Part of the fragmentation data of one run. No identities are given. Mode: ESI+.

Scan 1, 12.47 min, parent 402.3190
[385.2243,100]
[335.1873,88]
[255.1607,76]
[265.1814,61]
[349.2030,61]
[353.1980,58]
[317.1767,46]
[303.1609,44]
[183.1027,43]
[185.0819,43]

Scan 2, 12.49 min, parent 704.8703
[528.5016,100]
[529.5050,34]
[176.1683,10]
[686.5238,9]
[510.4908,8]
[530.5082,6]
[264.2514,4]
[687.5270,4]

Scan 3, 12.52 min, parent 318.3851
[223.1705,100]
[269.1763,59]
[237.1499,35]
[193.1598,25]
[191.1441,22]
[185.0819,21]
[224.1739,15]
[173.1335,15]
[175.1492,13]
[270.1797,10]

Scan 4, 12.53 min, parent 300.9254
[237.1499,100]
[173.1335,97]
[253.1813,89]
[191.1441,79]
[223.1706,74]
[269.1763,64]
[193.1598,52]
[175.1492,30]
[299.3519,30]
[225.1862,27]

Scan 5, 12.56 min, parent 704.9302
[528.5016,100]
[529.5051,33]
[176.1683,10]
[686.5239,8]
[510.4910,7]
[397.2245,6]
[349.2429,6]
[263.2233,6]
[530.5084,5]
[416.2306,5]

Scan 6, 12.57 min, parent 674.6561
[528.5018,100]
[657.4817,64]
[658.4849,23]
[224.8379,22]
[529.5050,19]
[175.1339,16]
[233.1761,14]
[349.2604,11]
[176.1683,10]
[337.2554,9]

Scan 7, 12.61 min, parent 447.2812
[415.2727,100]
[416.2761,25]
[445.1859,23]
[445.2221,21]
[415.2140,16]
[397.2243,15]
[397.1880,15]
[431.2451,15]
[433.2243,12]
[149.1004,12]

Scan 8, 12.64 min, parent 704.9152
[528.5016,100]
[529.5051,35]
[176.1683,9]
[686.5240,8]
[510.4910,7]
[530.5085,6]

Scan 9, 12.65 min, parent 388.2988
[321.2079,100]
[289.1815,44]
[339.2186,38]
[307.1922,31]
[353.2343,29]
[261.1865,24]
[322.2113,19]
[339.1821,13]
[341.1979,13]
[309.1715,12]

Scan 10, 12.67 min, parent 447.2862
[415.2728,100]
[445.2222,64]
[445.1858,54]
[417.1928,33]
[397.1880,33]
[397.2245,32]
[415.2138,32]
[431.2089,30]
[431.2454,29]
[399.2187,27]

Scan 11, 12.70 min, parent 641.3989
[639.4036,100]
[213.8081,54]
[641.3994,45]
[593.2622,24]
[320.7106,22]
[591.2839,22]
[214.1425,22]
[639.3159,19]
[176.9698,18]
[623.3093,16]

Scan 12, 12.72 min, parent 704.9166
[528.5016,100]
[529.5051,35]
[176.1683,10]
[686.5239,10]
[510.4910,7]
[530.5085,6]

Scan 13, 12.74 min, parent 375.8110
[187.1340,100]
[307.1922,98]
[277.2178,78]
[227.1655,62]
[275.1658,58]
[309.2442,55]
[291.2336,47]
[195.1391,39]
[308.1956,24]
[339.2186,23]

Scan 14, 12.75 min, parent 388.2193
[187.1340,100]
[277.2178,93]
[307.1922,89]
[321.2079,88]
[227.1655,50]
[289.1815,50]
[308.1956,39]
[309.2442,38]
[339.2186,29]
[353.2342,29]

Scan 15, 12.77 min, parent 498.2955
[449.2195,100]
[187.1340,83]
[451.2353,72]
[203.1290,63]
[481.2458,61]
[447.2404,54]
[483.2614,53]
[447.2039,50]
[451.1986,47]
[465.2508,45]

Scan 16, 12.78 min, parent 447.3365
[445.2221,100]
[445.1859,63]
[397.2244,54]
[416.3030,52]
[431.2088,50]
[415.2139,43]
[401.1982,43]
[397.1880,43]
[431.2451,39]
[399.2188,38]

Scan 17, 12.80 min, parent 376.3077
[187.1340,100]
[332.2452,67]
[376.3081,36]
[277.2179,25]
[155.1076,24]
[309.2443,20]
[337.2006,15]
[203.1290,13]
[188.1374,12]
[291.2336,11]

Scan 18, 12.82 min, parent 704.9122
[528.5015,100]
[529.5050,36]
[376.3080,14]
[176.1682,9]
[686.5236,9]
[530.5084,6]
[510.4908,6]
[264.2515,4]

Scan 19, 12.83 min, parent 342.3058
[293.1764,100]
[325.2028,94]
[275.1658,85]
[279.1971,45]
[235.0978,37]
[267.1242,36]
[291.1971,35]
[273.1865,24]
[293.2128,23]
[207.1028,22]

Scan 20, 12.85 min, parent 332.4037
[237.1863,100]
[283.1920,39]
[205.1599,35]
[251.1656,23]
[238.1896,18]
[207.1756,17]
[187.1492,14]
[189.1649,12]
[239.2020,9]
[265.1814,9]

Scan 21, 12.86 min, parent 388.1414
[237.1863,100]
[321.2079,84]
[289.1815,60]
[337.1665,33]
[339.2186,28]
[307.1921,27]
[337.2029,27]
[386.2924,22]
[309.1714,22]
[353.2343,20]

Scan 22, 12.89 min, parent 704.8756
[528.5016,100]
[529.5051,34]
[176.1683,9]
[686.5239,8]
[382.3185,8]
[510.4909,7]
[530.5085,6]

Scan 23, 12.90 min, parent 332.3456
[237.1863,100]
[283.1920,59]
[251.1656,39]
[207.1756,24]
[205.1599,23]
[269.1763,18]
[238.1896,17]
[189.1649,17]
[187.1492,15]
[281.2128,13]

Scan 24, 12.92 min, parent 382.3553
[173.1546,100]
[365.2918,67]
[237.1862,26]
[251.1657,26]
[349.2031,19]
[335.1873,18]
[175.1339,17]
[231.1968,17]
[317.1766,16]
[352.2502,14]

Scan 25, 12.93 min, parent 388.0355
[307.1922,100]
[321.2079,44]
[339.2185,42]
[337.2029,20]
[365.2920,20]
[173.1546,20]
[308.1956,20]
[289.1815,18]
[382.2667,18]
[325.2392,17]

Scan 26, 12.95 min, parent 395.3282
[393.2270,100]
[393.1906,29]
[347.1872,28]
[363.1823,24]
[323.2235,22]
[321.2079,21]
[361.2032,21]
[379.2137,19]
[345.1716,17]
[388.2773,17]

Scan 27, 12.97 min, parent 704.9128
[528.5016,100]
[529.5051,35]
[369.2295,12]
[176.1683,9]
[686.5239,9]
[410.2563,8]
[530.5083,6]
[510.4910,6]
[382.3186,6]
[393.2272,5]

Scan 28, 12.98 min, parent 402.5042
[335.2236,100]
[353.2343,43]
[303.1972,38]
[321.2079,36]
[367.2500,33]
[336.2270,19]
[241.1449,19]
[227.1291,19]
[275.2022,15]
[375.2587,15]

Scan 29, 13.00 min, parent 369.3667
[367.2476,100]
[309.2442,57]
[337.2029,26]
[239.1292,25]
[305.1765,24]
[203.1290,14]
[319.1922,13]
[253.1449,13]
[310.2476,12]
[189.1133,11]

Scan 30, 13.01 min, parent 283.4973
[233.1550,100]
[251.1656,85]
[205.1599,84]
[269.1763,54]
[235.1707,45]
[181.1598,45]
[187.1492,40]
[181.0870,35]
[191.1442,35]
[209.1548,33]

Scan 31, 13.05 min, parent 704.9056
[528.5016,100]
[529.5051,35]
[686.5240,10]
[176.1683,10]
[283.1921,8]
[407.2852,7]
[510.4909,7]
[530.5085,5]
[414.2512,5]
[325.2030,5]

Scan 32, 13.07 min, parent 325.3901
[237.1135,100]
[291.1608,65]
[323.2211,29]
[293.1765,21]
[292.1642,19]
[269.1399,19]
[209.1184,17]
[263.1657,15]
[238.1168,13]
[291.1971,10]

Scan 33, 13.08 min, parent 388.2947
[321.2079,100]
[289.1815,51]
[353.2343,30]
[291.1608,21]
[322.2112,21]
[339.2185,16]
[290.1849,9]
[307.1921,8]
[337.2029,7]
[277.2179,7]

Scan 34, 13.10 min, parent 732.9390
[237.1136,100]
[715.5239,96]
[322.2112,84]
[244.1856,66]
[290.1850,39]
[716.5270,38]
[391.2108,35]
[366.2767,25]
[731.3610,24]
[387.2166,24]

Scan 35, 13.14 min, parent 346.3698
[251.2021,100]
[297.2078,34]
[265.1814,21]
[252.2054,19]
[219.1757,18]
[279.1972,11]
[221.1913,10]
[253.2177,9]
[329.2342,8]
[201.1650,8]

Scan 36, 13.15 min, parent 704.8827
[528.5016,100]
[529.5051,35]
[252.2054,11]
[176.1683,10]
[686.5237,8]
[329.2342,7]
[253.2177,7]
[510.4908,6]
[530.5082,6]
[264.2515,4]

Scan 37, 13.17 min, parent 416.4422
[207.1392,100]
[252.2054,78]
[399.2764,76]
[337.2029,73]
[367.2136,42]
[369.2292,41]
[335.1872,37]
[149.0970,36]
[365.1980,33]
[335.2237,33]

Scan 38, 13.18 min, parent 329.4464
[269.1763,100]
[251.1656,38]
[283.1920,37]
[251.2020,12]
[219.1756,11]
[201.1649,9]
[265.1814,4]

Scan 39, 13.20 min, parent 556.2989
[269.1763,100]
[507.2617,9]
[281.2127,8]
[289.1556,7]
[265.1813,6]
[201.1650,6]
[505.2460,6]
[505.2825,6]
[509.2772,5]
[221.1912,4]

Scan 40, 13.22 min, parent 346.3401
[251.2021,100]
[297.2078,47]
[265.1814,32]
[219.1756,19]
[221.1913,18]
[252.2054,18]
[201.1650,12]
[203.1806,12]
[253.2177,11]
[298.2112,10]

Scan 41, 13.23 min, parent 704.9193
[528.5016,100]
[529.5050,37]
[346.2609,14]
[176.1682,9]
[686.5237,9]
[252.2055,8]
[510.4907,7]
[530.5084,6]
[219.1756,5]
[221.1913,5]

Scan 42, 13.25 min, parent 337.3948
[307.2285,100]
[273.1865,66]
[335.2210,51]
[275.2022,42]
[271.1708,28]
[289.1815,27]
[287.1658,26]
[335.1847,24]
[303.1973,24]
[259.1707,24]

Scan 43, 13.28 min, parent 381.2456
[379.2476,100]
[379.2111,49]
[347.2206,19]
[333.2079,16]
[331.1926,15]
[365.2343,15]
[351.2186,15]
[191.1336,14]
[319.1923,14]
[333.2444,13]

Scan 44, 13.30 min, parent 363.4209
[299.2599,100]
[235.2071,76]
[217.1964,55]
[267.2335,28]
[300.2633,19]
[236.2104,14]
[218.1998,10]
[331.2322,7]
[201.1497,6]
[268.2368,5]

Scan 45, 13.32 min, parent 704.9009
[528.5016,100]
[529.5051,34]
[363.2586,28]
[300.2631,12]
[176.1683,10]
[686.5234,9]
[267.2334,8]
[530.5084,7]
[510.4908,7]
[264.2515,4]

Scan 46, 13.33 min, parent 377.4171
[375.2163,100]
[263.2385,100]
[245.2278,74]
[267.2335,30]
[300.2632,29]
[295.1921,29]
[308.2319,29]
[281.2492,22]
[187.1340,16]
[264.2418,16]

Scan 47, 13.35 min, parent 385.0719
[321.2418,100]
[245.2278,88]
[303.1972,57]
[263.2385,53]
[337.2392,52]
[347.2212,51]
[271.1708,49]
[337.2029,49]
[319.2286,41]
[335.2236,40]

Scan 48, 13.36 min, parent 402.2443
[335.2236,100]
[323.2235,92]
[305.2129,91]
[319.1922,66]
[351.2187,58]
[355.2498,48]
[353.2344,46]
[217.1964,45]
[321.2079,40]
[337.2030,39]

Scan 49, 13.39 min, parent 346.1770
[283.1921,100]
[265.1814,61]
[297.2078,52]
[337.2395,19]
[284.1954,18]
[266.1848,10]
[298.2112,9]
[329.2343,8]
[295.2285,6]
[277.2179,6]

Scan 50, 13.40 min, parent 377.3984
[375.2163,100]
[265.1814,75]
[297.2078,52]
[263.2385,32]
[347.2209,25]
[295.1921,20]
[245.2278,20]
[277.1815,18]
[337.2393,18]
[346.2397,16]

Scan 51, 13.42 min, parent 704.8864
[528.5015,100]
[529.5050,35]
[176.1682,10]
[686.5236,9]
[510.4908,7]
[530.5085,6]
[264.2514,4]

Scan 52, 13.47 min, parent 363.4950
[299.2599,100]
[235.2071,83]
[217.1964,51]
[267.2335,35]
[331.2322,34]
[300.2633,19]
[236.2105,15]
[299.2057,12]
[218.1998,10]
[312.2269,8]

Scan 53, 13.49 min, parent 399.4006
[299.1636,100]
[199.0742,48]
[300.1671,14]

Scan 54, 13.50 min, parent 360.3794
[299.1636,100]
[265.2178,39]
[311.2235,21]
[235.2070,17]
[279.1972,14]
[217.1964,12]
[299.2599,11]
[267.2335,10]
[233.1914,9]
[266.2212,7]

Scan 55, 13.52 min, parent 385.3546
[279.1971,100]
[265.2177,93]
[235.2070,71]
[321.2418,62]
[363.2585,52]
[217.1964,51]
[200.0776,32]
[299.1635,24]
[383.2062,23]
[307.1921,17]

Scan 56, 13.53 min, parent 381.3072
[379.2476,100]
[265.2178,52]
[363.2586,35]
[279.1971,23]
[379.2110,19]
[267.2334,15]
[321.2417,12]
[299.2599,11]
[309.2442,11]
[277.2178,11]

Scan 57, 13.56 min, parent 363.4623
[235.2071,100]
[299.2599,65]
[267.2336,52]
[217.1964,47]
[236.2105,18]
[300.2633,12]
[331.2323,10]
[268.2368,9]
[218.1998,9]
[299.2057,5]

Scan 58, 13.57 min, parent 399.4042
[267.2334,100]
[199.0742,42]
[299.1635,25]
[300.2631,15]
[271.1556,11]
[364.2618,10]
[346.2609,6]
[383.2815,5]
[351.2552,5]
[333.2444,4]

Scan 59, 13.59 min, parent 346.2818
[283.1920,100]
[265.1814,35]
[297.2077,34]
[199.0742,31]
[277.2179,28]
[284.1954,15]
[298.2111,9]
[295.2284,9]
[299.2057,7]
[165.1284,7]

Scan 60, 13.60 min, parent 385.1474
[321.2419,100]
[349.2369,47]
[322.2452,20]
[321.2079,16]
[291.2338,16]
[383.2062,14]
[283.1921,13]
[383.2425,10]
[289.1815,8]
[271.1555,8]

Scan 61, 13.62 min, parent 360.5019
[235.2070,100]
[217.1964,64]
[265.2178,58]
[267.2335,52]
[299.2598,46]
[311.2235,40]
[279.1971,28]
[297.2078,14]
[203.1290,13]
[331.2321,11]

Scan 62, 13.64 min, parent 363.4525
[235.2070,100]
[217.1964,60]
[267.2335,33]
[361.2370,32]
[299.2599,31]
[353.2345,19]
[360.2766,18]
[357.2662,17]
[361.2005,14]
[350.2347,13]

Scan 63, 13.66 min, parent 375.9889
[363.2585,100]
[307.2285,52]
[203.1290,27]
[293.2128,19]
[325.2393,18]
[275.2022,18]
[365.2319,17]
[345.2292,16]
[189.1133,12]
[308.2319,11]

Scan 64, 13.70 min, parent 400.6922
[335.2236,100]
[353.2343,64]
[199.0742,42]
[371.2451,36]
[321.2079,35]
[370.2509,31]
[299.1635,27]
[351.2185,25]
[303.1973,24]
[319.1923,18]

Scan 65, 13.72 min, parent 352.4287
[335.2812,100]
[195.1239,41]
[336.2846,17]
[289.1815,15]
[313.2369,14]
[177.1132,11]
[291.2548,10]
[229.2176,9]
[327.2550,8]
[341.2343,8]

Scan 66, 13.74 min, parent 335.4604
[195.1238,100]
[273.1865,80]
[302.2133,70]
[305.2130,58]
[291.2548,54]
[197.0585,44]
[177.1132,32]
[303.1973,26]
[196.1272,24]
[287.2022,18]

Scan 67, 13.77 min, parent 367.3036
[365.2319,100]
[336.2189,6]
[365.2683,6]
[177.1284,5]
[184.1258,5]
[305.2130,4]

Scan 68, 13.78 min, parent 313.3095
[249.1864,100]
[281.2127,39]
[165.1284,31]
[279.1971,24]
[263.2021,24]
[245.2277,20]
[151.1126,18]
[250.1897,17]
[282.2444,12]
[203.1290,11]

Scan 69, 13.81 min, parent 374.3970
[325.2393,100]
[279.2335,96]
[293.2129,49]
[367.2477,32]
[326.2426,19]
[280.2369,18]
[307.2286,16]
[249.2228,12]
[275.2022,11]
[357.2657,10]

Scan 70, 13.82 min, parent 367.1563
[365.2319,100]
[365.2683,47]
[280.2369,11]
[305.2130,9]
[319.2287,7]
[294.2163,7]
[275.2023,7]
[184.1257,6]
[231.2121,6]
[291.1972,5]

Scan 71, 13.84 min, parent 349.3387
[347.2212,100]
[223.1317,5]
[249.1864,5]
[209.1160,4]

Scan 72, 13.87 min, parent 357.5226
[293.2128,100]
[279.2335,98]
[275.2022,76]
[297.2078,55]
[307.2285,53]
[311.2235,47]
[247.2070,36]
[279.1971,35]
[229.1964,29]
[291.1971,26]

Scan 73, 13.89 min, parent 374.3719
[279.2335,100]
[325.2393,39]
[307.2286,24]
[293.2129,22]
[247.2071,20]
[280.2369,20]
[309.2079,14]
[229.1964,11]
[249.2228,10]
[281.2492,10]

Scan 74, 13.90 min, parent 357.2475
[297.2078,100]
[279.2335,65]
[311.2235,50]
[279.1971,49]
[293.2128,44]
[247.2071,39]
[309.2078,38]
[291.1971,30]
[275.2022,27]
[307.2286,26]

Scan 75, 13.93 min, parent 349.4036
[347.2212,100]
[249.1864,71]
[195.1003,42]
[281.2127,31]
[279.2334,24]
[151.1126,18]
[174.1287,16]
[165.1283,13]
[285.1632,13]
[250.1897,13]

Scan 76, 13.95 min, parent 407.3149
[405.2269,100]
[405.2632,93]
[374.2347,38]
[377.1932,35]
[249.1863,30]
[267.2334,29]
[352.2563,24]
[323.2236,23]
[359.2235,22]
[235.2070,22]

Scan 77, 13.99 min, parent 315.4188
[251.2021,100]
[187.1340,48]
[155.1076,30]
[233.1914,24]
[201.1497,20]
[252.2054,18]
[215.1807,15]
[283.2285,13]
[203.1290,11]
[169.1233,9]

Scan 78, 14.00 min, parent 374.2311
[279.2335,100]
[325.2393,97]
[155.1076,85]
[233.1914,69]
[293.2128,59]
[315.2549,33]
[283.2285,32]
[311.2235,28]
[203.1290,28]
[249.2227,27]

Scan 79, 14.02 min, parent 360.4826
[187.1340,100]
[233.1914,52]
[155.1076,46]
[315.2549,21]
[311.2235,17]
[185.0819,17]
[249.2227,15]
[291.2336,14]
[279.1971,13]
[297.2077,11]

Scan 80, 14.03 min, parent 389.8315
[187.1340,100]
[293.2492,94]
[361.2371,78]
[155.1076,47]
[339.2549,45]
[203.1290,38]
[325.2755,34]
[261.2228,32]
[277.2178,31]
[243.2121,29]

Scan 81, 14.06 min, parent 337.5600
[315.2549,100]
[307.2286,22]
[335.2212,15]
[275.2022,13]
[169.1204,10]
[189.1133,6]
[289.2180,6]
[305.2134,5]

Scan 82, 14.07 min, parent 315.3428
[251.2021,100]
[205.1963,61]
[233.1914,58]
[215.1807,53]
[189.1133,41]
[283.2285,29]
[171.1026,24]
[252.2054,19]
[217.1964,14]
[234.1947,10]

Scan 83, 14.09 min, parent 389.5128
[251.2020,100]
[215.1807,37]
[339.2549,28]
[171.1026,28]
[293.2493,24]
[307.2285,17]
[323.2598,9]
[206.1996,9]
[216.1841,9]
[233.1913,9]

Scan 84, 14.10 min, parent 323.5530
[291.1971,100]
[193.1235,54]
[245.1914,22]
[292.2005,22]
[203.1290,15]
[153.0919,13]
[273.1865,13]
[251.2021,10]
[194.1268,7]
[263.2021,7]

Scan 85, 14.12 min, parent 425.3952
[291.1972,100]
[324.2553,45]
[292.2006,44]
[423.2740,38]
[223.1342,26]
[193.1235,18]
[246.1948,10]
[153.0919,9]
[185.1183,8]
[179.1077,8]

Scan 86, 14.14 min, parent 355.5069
[291.1972,100]
[323.2236,69]
[293.2129,24]
[291.2336,23]
[292.2006,20]
[309.2442,15]
[324.2270,13]
[263.2021,13]
[211.1341,12]
[337.2369,11]

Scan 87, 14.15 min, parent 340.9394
[291.1972,100]
[339.2525,57]
[263.2385,34]
[291.2336,34]
[309.2442,14]
[275.2022,11]
[307.2285,10]
[197.1548,10]
[245.2278,9]
[337.2369,9]

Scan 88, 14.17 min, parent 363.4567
[291.1972,100]
[361.2369,38]
[195.1238,30]
[349.2968,13]
[361.2734,12]
[275.2021,10]
[281.2492,9]
[332.2242,8]
[182.1282,7]
[273.2228,7]

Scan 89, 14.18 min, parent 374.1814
[311.2235,100]
[325.2392,83]
[293.2128,82]
[291.1972,38]
[312.2268,19]
[326.2426,19]
[294.2162,16]
[275.2022,13]
[323.2599,12]
[364.2504,12]

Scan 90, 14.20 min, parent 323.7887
[151.0974,100]
[293.2129,68]
[264.2337,23]
[291.1971,22]
[294.2162,20]
[265.2177,16]
[263.2021,13]
[291.2336,12]
[193.1234,9]
[152.1007,9]

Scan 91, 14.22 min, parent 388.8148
[339.2550,100]
[307.2286,53]
[293.2493,39]
[340.2584,21]
[341.2708,14]
[309.2442,14]
[289.2179,12]
[308.2319,11]
[261.2228,10]
[371.2814,9]

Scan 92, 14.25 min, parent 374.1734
[311.2235,100]
[325.2392,97]
[293.2128,56]
[309.2442,39]
[357.0688,32]
[372.2823,25]
[293.2493,25]
[277.2179,25]
[323.2236,24]
[291.1972,24]

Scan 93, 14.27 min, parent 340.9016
[339.2525,100]
[291.2336,24]
[307.2285,18]
[277.2178,15]
[203.1290,14]
[309.2442,13]
[275.2021,9]
[261.1864,6]
[263.2384,6]
[293.2128,5]

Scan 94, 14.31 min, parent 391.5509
[327.2914,100]
[263.2385,81]
[245.2278,54]
[295.2649,26]
[309.2442,21]
[328.2946,20]
[203.1290,18]
[371.2814,17]
[264.2419,16]
[294.2526,11]

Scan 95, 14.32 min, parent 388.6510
[327.2913,100]
[263.2385,79]
[245.2278,52]
[293.2492,51]
[295.2649,32]
[339.2550,30]
[309.2442,21]
[307.2286,15]
[261.2228,14]
[203.1290,10]

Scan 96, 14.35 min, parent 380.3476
[195.1238,100]
[356.0716,13]
[196.1272,10]
[363.3125,8]
[293.2493,7]
[309.2443,5]
[177.1132,4]

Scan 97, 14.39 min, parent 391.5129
[327.2913,100]
[263.2385,86]
[245.2278,62]
[366.3236,58]
[309.2056,28]
[189.1133,27]
[295.2649,27]
[349.2370,21]
[389.2321,21]
[328.2947,21]

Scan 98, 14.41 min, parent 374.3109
[311.2234,100]
[325.2392,58]
[293.2128,39]
[263.2385,33]
[312.2268,23]
[372.2822,12]
[326.2426,11]
[275.2022,11]
[307.2288,9]
[287.2234,9]

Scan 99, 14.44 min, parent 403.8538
[217.1964,100]
[235.2070,69]
[353.2707,36]
[323.2235,32]
[203.1290,25]
[189.1133,25]
[357.0687,24]
[307.2649,23]
[271.2283,22]
[373.2607,20]

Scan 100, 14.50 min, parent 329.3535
[265.2177,100]
[203.1290,37]
[187.1340,36]
[155.1076,31]
[247.2071,27]
[229.1964,20]
[266.2211,19]
[297.2441,15]
[153.0919,11]
[279.2335,11]

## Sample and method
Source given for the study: environmental samples
Study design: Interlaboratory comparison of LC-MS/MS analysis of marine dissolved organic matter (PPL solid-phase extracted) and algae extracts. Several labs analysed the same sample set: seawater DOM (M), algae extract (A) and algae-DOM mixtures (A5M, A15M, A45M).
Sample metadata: material: algae extract 45% in marine DOM; method: laboratory 23; extract: PPL solid-phase extraction
Study: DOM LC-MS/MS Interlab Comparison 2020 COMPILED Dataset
